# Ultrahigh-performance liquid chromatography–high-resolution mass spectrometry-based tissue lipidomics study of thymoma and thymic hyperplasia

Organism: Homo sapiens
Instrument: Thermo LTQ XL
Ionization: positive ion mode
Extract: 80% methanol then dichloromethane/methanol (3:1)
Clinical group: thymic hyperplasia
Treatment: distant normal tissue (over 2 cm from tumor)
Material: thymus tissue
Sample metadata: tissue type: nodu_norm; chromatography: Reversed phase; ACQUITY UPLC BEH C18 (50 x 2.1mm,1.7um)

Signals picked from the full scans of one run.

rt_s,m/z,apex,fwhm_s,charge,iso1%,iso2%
1054,937.818,4.6e3,10,-,-,-
1054,909.797,3.6e3,7,-,-,-
1055,911.803,6.0e3,8,1,64,-
1056,880.832,3.3e4,10,1,58,18
1056,927.775,5.4e3,4,-,-,-
1056,212.149,3.2e3,26,-,-,-
1056,656.581,3.1e3,14,-,-,-
1056,185.173,3.0e3,14,-,-,-
1057,985.900,2.8e3,13,-,-,-
1057,682.487,2.7e3,29,-,-,-
1058,385.364,5.5e3,6,-,-,-
1058,158.081,3.6e3,9,-,-,-
1058,136.021,3.2e3,19,-,-,-
1058,956.866,2.8e3,5,-,-,-
1059,121.125,7.5e3,5,-,-,-
1059,895.851,5.9e3,20,-,-,-
1059,188.128,3.0e3,10,-,-,-
1059,200.137,2.9e3,6,-,-,-
1059,116.081,2.7e3,7,-,-,-
1060,429.395,1.5e4,22,-,-,-
1060,921.866,9.7e3,11,1,38,-
1060,114.055,3.0e3,15,-,-,-
1060,305.303,2.7e3,12,-,-,-
1061,429.391,1.4e4,21,-,-,-
1061,200.140,8.3e3,8,-,-,-
1061,224.957,4.1e3,9,-,-,-
1061,197.128,2.9e3,7,-,-,-
1062,894.847,1.1e4,14,-,-,-
1062,966.128,4.0e3,16,-,-,-
1063,946.878,8.3e3,12,-,-,-
1063,151.097,3.9e3,15,-,-,-
1063,201.112,2.7e3,27,-,-,-
1064,151.061,3.3e3,32,-,-,-
1065,920.862,1.3e4,13,-,-,-
1065,950.910,4.1e3,8,-,-,-
1065,172.076,3.1e3,15,-,-,-
1066,947.881,5.4e3,11,-,-,-
1066,429.446,3.9e3,18,-,-,-
1067,385.329,3.0e3,8,-,-,-
1067,374.363,2.7e3,23,-,-,-
1068,338.332,1.4e4,21,-,-,-
1069,303.295,2.8e3,7,-,-,-
1070,338.316,3.2e3,12,-,-,-
1071,102.130,7.9e3,17,-,-,-
1071,256.176,2.8e3,12,-,-,-
1072,939.834,3.7e3,6,-,-,-
1074,430.399,5.2e3,24,-,-,-
